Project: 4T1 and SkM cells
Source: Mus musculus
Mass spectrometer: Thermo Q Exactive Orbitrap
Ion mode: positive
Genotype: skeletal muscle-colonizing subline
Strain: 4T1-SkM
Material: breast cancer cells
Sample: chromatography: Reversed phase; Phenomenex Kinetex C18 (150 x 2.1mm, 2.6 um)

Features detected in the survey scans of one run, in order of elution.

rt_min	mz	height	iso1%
3.09	333.203	2.1e3	-
3.09	178.949	1.9e3	-
3.09	160.133	1.9e3	-
3.09	814.685	1.9e3	-
3.09	172.133	1.8e3	-
3.09	206.139	1.8e3	-
3.09	307.167	1.8e3	-
3.09	114.030	1.8e3	-
3.09	300.992	1.6e3	-
3.10	281.247	1.9e3	-
3.10	185.007	1.7e3	-
3.10	305.172	1.6e3	-
3.10	198.185	1.6e3	-
3.11	334.295	1.5e5	-
3.11	136.022	2.9e4	-
3.11	91.006	9.2e3	-
3.11	336.301	4.0e3	-
3.11	556.442	3.1e3	-
3.11	247.166	2.5e3	-
3.11	272.222	2.3e3	-
3.11	167.101	2.3e3	-
3.11	214.150	2.3e3	-
3.11	230.140	1.8e3	-
3.11	100.011	4.2e3	-
3.11	115.087	3.2e3	-
3.11	336.326	2.1e3	-
3.11	65.019	1.6e3	-
3.11	186.987	1.6e3	-
3.12	213.160	2.3e3	-
3.12	200.184	2.3e3	-
3.12	353.121	1.6e3	-
3.12	165.113	1.6e3	-
3.14	74.071	8.2e3	-
3.14	175.002	3.9e3	-
3.15	100.076	6.6e4	-
3.15	84.057	2.0e4	-
3.15	140.082	3.6e3	-
3.15	87.100	2.1e3	-
3.15	137.115	2.0e3	-
3.15	124.039	1.8e3	-
3.15	377.326	1.6e3	-
3.16	117.102	3.5e3	-
3.17	198.004	1.8e3	-
3.17	233.913	1.8e3	-
3.17	185.092	1.6e3	-
3.17	207.124	2.0e3	-
3.17	137.065	1.7e3	-
3.17	644.589	1.7e3	-
3.18	242.925	1.5e4	-
3.18	360.243	8.5e3	-
3.18	151.131	4.9e3	-
3.18	105.954	4.0e3	-
3.18	349.177	3.5e3	-
3.18	356.277	3.0e3	-
3.18	462.861	2.8e3	-
3.18	145.979	2.7e3	-
3.18	304.300	2.7e3	-
3.18	453.167	2.3e3	-
3.18	125.107	2.3e3	-
3.18	250.868	2.2e3	-
3.18	276.871	2.0e3	-
3.18	355.321	1.7e3	-
3.18	260.897	1.6e3	-
3.18	283.263	1.6e3	-
3.19	90.977	6.6e4	-
3.19	86.096	3.8e4	-
3.19	122.924	3.8e4	-
3.19	79.990	3.8e4	-
3.19	106.950	3.0e4	-
3.19	112.896	1.7e4	-
3.19	108.081	1.6e4	-
3.19	132.003	1.5e4	-
3.19	258.899	1.4e4	-
3.19	74.071	1.2e4	-
3.19	96.922	1.1e4	-
3.19	174.938	1.0e4	-
3.19	103.955	9.8e3	-
3.19	190.912	8.1e3	-
3.19	124.922	7.5e3	-
3.19	155.154	7.4e3	-
3.19	376.218	7.3e3	-
3.19	147.984	6.9e3	-
3.19	274.873	6.9e3	-
3.19	114.893	6.2e3	-
3.19	90.507	5.8e3	-
3.19	112.087	5.3e3	-
3.19	248.870	5.1e3	-
3.19	232.896	4.6e3	-
3.19	206.886	3.9e3	-
3.19	84.911	3.4e3	-
3.19	85.076	3.4e3	-
3.19	290.847	2.9e3	-
3.19	378.900	2.7e3	-
3.19	98.060	2.5e3	-
3.19	108.949	2.4e3	-
3.19	228.958	2.4e3	-
3.19	213.978	2.3e3	-
3.19	478.834	2.2e3	-
3.19	141.139	2.1e3	-
3.19	151.087	2.0e3	-
3.19	240.232	1.9e3	-
3.19	129.138	1.8e3	-
3.20	708.510	2.0e3	-
3.20	234.894	2.0e3	-
3.21	144.138	1.1e4	17
3.21	118.123	6.6e3	-
3.21	105.104	2.6e3	-
3.21	147.977	2.6e3	-
3.21	136.048	2.5e3	-
3.21	126.093	2.0e3	-
3.22	74.096	2.7e5	4
3.22	111.092	4.1e3	-
3.23	179.093	8.6e3	-
3.23	247.166	2.2e3	-
3.23	166.086	1.6e3	-
3.23	382.316	2.8e3	-
3.23	174.149	1.9e3	-
3.24	109.522	2.0e3	-
3.24	114.128	1.9e3	-
3.24	87.092	1.6e3	-
3.25	128.143	2.5e3	-
3.26	102.128	1.1e4	-
3.26	284.294	9.4e3	-
3.26	162.128	2.0e3	-
3.27	310.310	3.0e4	26
3.27	84.057	1.3e4	-
3.27	94.053	7.6e3	-
3.27	167.093	2.9e3	-
3.27	140.991	1.8e3	-
3.27	138.017	1.6e3	-
3.28	112.063	2.9e3	-
3.28	68.050	2.3e3	-
3.28	182.985	2.0e3	-
3.29	90.091	3.4e3	-
3.29	99.080	1.6e3	-
3.30	85.040	7.0e3	-
3.30	217.985	2.4e3	-
3.30	492.302	1.6e3	-
3.31	74.071	8.5e3	-
3.31	228.958	2.0e3	-
3.31	120.056	1.6e3	-
3.31	70.065	1.6e3	-
3.32	90.977	4.3e4	-
3.32	79.990	3.3e4	-
3.32	106.951	1.9e4	-
3.32	88.112	1.7e4	-
3.32	132.003	9.7e3	-
3.32	158.964	8.5e3	-
3.32	190.912	8.3e3	-
3.32	111.522	4.5e3	-
3.32	81.988	3.1e3	-
3.32	224.992	3.0e3	-
3.32	288.253	2.2e3	-
3.32	231.928	2.2e3	-
3.32	136.048	2.2e3	-
3.32	132.534	1.8e3	-
3.32	160.097	1.7e3	-
3.32	126.093	1.7e3	-
3.32	195.088	1.6e3	-
3.32	141.139	1.6e3	-
3.33	84.057	1.4e4	-
3.33	162.907	2.3e3	-
3.33	151.087	1.9e3	-
3.34	122.060	1.8e3	-
3.34	130.123	1.8e3	-
3.34	290.269	8.3e4	19
3.34	178.035	1.7e3	-
3.35	100.063	5.2e4	-
3.35	85.040	4.2e4	-
3.35	81.045	3.7e4	-
3.35	179.093	3.0e4	-
3.35	94.052	1.8e4	-
3.35	99.055	1.2e4	-
3.35	336.326	7.1e3	-
3.35	176.106	5.9e3	-
3.35	135.079	4.6e3	-
3.35	153.090	4.5e3	-
3.35	68.050	4.4e3	-
3.35	197.103	3.0e3	-
3.35	182.018	1.8e3	-
3.36	256.263	1.8e3	-
3.36	136.076	1.7e3	-
3.37	112.896	1.2e4	-
3.37	112.519	3.1e3	-
3.37	186.185	2.4e3	-
3.37	272.222	2.0e3	-
3.37	190.902	1.9e3	-
3.38	643.586	2.9e3	-
3.40	294.939	1.7e3	-
3.40	147.977	1.7e3	-
3.40	168.077	2.3e3	-
3.40	453.167	1.7e3	-
3.40	152.017	1.6e3	-
3.40	165.983	1.6e3	-
3.41	789.618	2.1e3	-
3.41	307.188	2.0e3	-
3.41	194.139	1.9e3	-
3.42	100.063	1.9e4	-
3.42	85.040	1.1e4	-
3.43	102.075	3.4e4	-
3.43	140.082	2.8e4	-
3.43	179.093	2.6e4	-
3.43	91.006	9.5e3	-
3.43	137.082	7.4e3	-
3.43	138.066	6.3e3	-
3.43	120.056	4.7e3	-
3.43	135.066	4.4e3	-
3.43	148.087	3.3e3	-
3.43	112.520	2.5e3	-
3.43	127.086	1.7e3	-
3.43	165.114	1.6e3	-
3.44	708.511	1.3e4	47
3.44	366.373	9.3e3	28
3.44	340.357	9.1e3	-
3.44	663.453	9.1e3	-
3.44	736.542	5.5e3	54
3.44	316.285	4.3e3	-
3.44	320.306	3.5e3	-
3.44	443.334	2.7e3	-
3.44	526.431	2.4e3	-
3.44	169.089	2.2e3	-
3.44	462.861	1.9e3	-
3.44	304.300	1.7e3	-
3.45	391.284	3.9e4	25
3.45	429.240	1.0e4	-
3.45	413.266	9.7e3	-
3.45	149.023	6.2e3	-
3.45	685.435	1.7e3	-
3.46	664.456	3.9e3	-
3.46	245.136	2.4e3	-
3.46	127.123	2.3e3	-
3.46	145.979	2.2e3	-
3.46	341.361	2.0e3	-
3.46	199.990	1.6e3	-
3.46	128.143	1.6e3	-
3.47	84.057	1.2e4	-
3.47	256.152	1.9e3	-
3.47	761.588	1.9e3	-
3.47	201.074	1.6e3	-
3.47	214.150	1.6e3	-
3.47	340.348	1.6e3	-
3.48	126.094	2.0e3	-
3.49	85.040	8.1e3	-
3.49	94.053	7.1e3	-
3.49	71.060	2.8e3	-
3.49	209.018	2.3e3	-
3.49	130.533	1.7e3	-
3.51	186.185	1.9e3	-
3.51	114.017	1.8e3	-
3.51	197.103	2.1e3	-
3.52	91.006	1.0e4	-
3.52	203.994	1.7e3	-
3.53	133.033	3.3e3	-
3.53	185.007	1.7e3	-
3.54	140.082	2.7e4	-
3.54	179.093	2.2e4	-
3.54	459.302	1.2e4	30
3.54	135.079	7.8e3	-
3.54	518.339	7.1e3	35
3.54	137.082	6.3e3	-
3.54	149.082	4.9e3	-
3.54	148.087	4.6e3	-
3.54	504.360	3.0e3	-
3.54	680.479	2.7e3	-
3.54	137.071	1.9e3	-
3.54	151.087	1.8e3	-
3.54	135.092	1.6e3	-
3.54	75.063	1.6e3	-
3.55	100.063	3.9e4	-
3.55	85.040	2.9e4	-
3.55	112.063	5.9e3	-
3.55	476.328	5.3e3	-
3.55	126.066	2.9e3	-
3.56	84.057	1.5e4	-
3.56	377.326	2.0e3	-
3.57	97.040	1.7e3	-
3.57	342.336	5.0e3	-
3.57	531.407	4.7e3	35
3.57	85.076	1.9e3	-
3.57	125.107	1.7e3	-
3.57	107.967	1.7e3	-
3.58	258.899	1.2e4	-
3.58	360.243	9.1e3	-
3.58	354.318	6.9e3	-
3.58	264.844	5.1e3	-
3.58	124.923	4.3e3	-
3.58	342.860	4.1e3	-
3.58	410.848	3.2e3	-
3.58	478.835	2.8e3	-
3.58	321.146	2.6e3	-
3.58	260.897	2.5e3	-
3.58	378.900	2.5e3	-
3.58	256.263	2.3e3	-
3.58	276.871	2.2e3	-
3.58	250.868	1.9e3	-
3.58	206.139	1.8e3	-
3.58	487.359	1.8e3	-
3.58	233.994	1.8e3	-
3.58	151.061	1.7e3	-
3.59	211.123	1.8e3	-
3.60	231.928	1.8e3	-
3.60	556.442	1.6e3	-
3.61	100.063	7.0e4	-
3.61	85.040	5.6e4	-
3.61	81.045	4.6e4	-
3.61	179.093	2.4e4	-
3.61	99.055	1.7e4	-
3.61	140.082	8.7e3	-
3.61	133.033	4.8e3	-
3.61	138.066	2.5e3	-
3.61	137.082	2.0e3	-
3.62	90.507	6.3e3	-
3.62	406.352	4.1e3	-
3.63	141.989	2.1e3	-
3.63	99.092	1.6e3	-
3.64	339.345	1.8e4	14
3.64	376.218	8.8e3	-
3.64	155.154	7.6e3	-
3.64	200.071	6.9e3	-
3.64	233.078	5.1e3	-
3.64	368.388	2.7e3	-
3.64	128.082	2.7e3	-
3.64	81.988	2.6e3	-
3.64	127.123	2.3e3	-
3.64	307.167	2.1e3	-
3.64	419.315	1.9e3	-
3.64	317.115	1.8e3	-
3.64	182.013	1.7e3	-
3.65	91.006	1.5e4	-
3.65	146.118	5.7e3	-
3.65	358.834	1.9e3	-
3.65	158.118	1.7e3	-
3.65	166.086	1.7e3	-
3.65	305.172	1.6e3	-
3.66	491.299	1.1e4	26
3.66	473.250	3.5e3	-
3.66	290.847	2.9e3	-
3.66	106.111	1.7e3	-
3.68	132.048	4.7e3	-
3.68	145.979	3.3e3	-
3.68	377.212	3.2e3	-
3.68	349.177	2.8e3	-
3.68	333.204	2.1e3	-
3.68	87.100	2.0e3	-
3.68	132.534	2.0e3	-
3.68	122.924	2.9e4	-
3.68	91.006	1.0e4	-
3.68	112.896	1.0e4	-
3.68	190.912	8.8e3	-
3.68	274.873	6.8e3	-
3.68	114.893	3.9e3	-
3.68	206.886	2.9e3	-
3.68	202.086	2.5e3	-
3.68	65.019	2.0e3	-
3.68	108.949	1.6e3	-
3.69	103.075	3.4e3	-
3.70	72.068	2.1e3	-
3.70	307.188	1.7e3	-
3.71	364.357	9.5e3	-
3.71	112.519	4.0e3	-
3.71	112.063	3.3e3	-
3.71	176.106	2.3e3	-
3.72	89.071	2.2e3	-
3.73	227.015	1.6e3	-
3.74	103.050	2.6e4	-
3.74	122.060	2.3e3	-
3.74	167.093	1.7e3	-
3.74	135.117	1.6e3	-
3.74	227.175	5.1e3	-
3.74	130.066	2.3e3	-
3.74	256.152	2.2e3	-
3.74	643.586	2.2e3	-
3.74	556.442	2.0e3	-
3.75	93.057	5.2e3	-
3.75	215.978	4.4e3	-
3.75	137.071	1.7e3	-
3.75	120.056	1.6e3	-
3.76	74.071	8.3e3	-
3.76	151.123	4.5e3	-
3.76	179.064	3.9e3	-
3.76	171.094	2.8e3	-
3.77	216.981	2.3e5	-
3.77	140.011	8.1e4	-
3.77	218.978	7.4e4	-
3.77	175.954	5.8e4	-
3.77	786.600	2.4e4	49
3.77	788.616	1.6e4	-
3.77	734.569	1.4e4	-
3.77	267.978	1.4e4	-
3.77	126.074	9.5e3	-
3.78	318.300	4.0e5	18
3.78	162.907	2.9e5	-
3.78	340.282	2.9e5	-
3.78	82.945	2.1e5	-
3.78	296.256	2.0e5	16
3.78	384.308	1.5e5	-
3.78	107.967	9.7e4	-
3.79	110.071	2.8e5	-
3.79	203.933	2.6e5	-
3.79	378.900	2.6e5	-
